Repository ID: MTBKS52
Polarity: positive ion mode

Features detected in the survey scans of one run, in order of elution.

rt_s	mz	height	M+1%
1065	588.545	5.4e1	-
1065	583.602	2.9e1	-
1065	217.109	2.8e1	-
1065	543.449	2.7e1	-
1065	901.789	2.6e1	-
1065	558.502	2.6e1	-
1065	493.456	1.9e1	-
1065	410.358	1.7e1	-
1065	335.281	1.2e1	-
1066	711.646	3.5e1	-
1066	546.493	3.5e1	-
1066	726.685	3.2e1	-
1066	509.474	3.0e1	-
1066	532.482	2.8e1	-
1066	445.318	2.6e1	-
1066	556.579	2.3e1	-
1066	785.693	1.5e1	-
1066	698.639	4.8e1	-
1066	613.545	4.8e1	-
1066	561.515	4.8e1	-
1066	906.757	4.2e1	-
1066	730.705	4.1e1	-
1066	639.555	3.2e1	-
1066	147.988	2.1e1	-
1066	327.255	1.6e1	-
1069	265.879	5.3e1	-
1069	152.957	4.2e1	-
1069	389.812	3.6e1	-
1069	314.896	2.6e1	-
1070	163.994	2.3e1	-
1070	158.008	4.6e1	-
1070	114.973	4.0e1	-
1070	371.826	2.6e1	-
1070	374.790	2.3e1	-
1070	633.652	2.1e1	-
1071	130.012	2.5e1	-
1072	125.968	2.7e1	-
1072	313.814	5.2e1	-
1072	425.761	4.2e1	-
1072	546.650	2.6e1	-
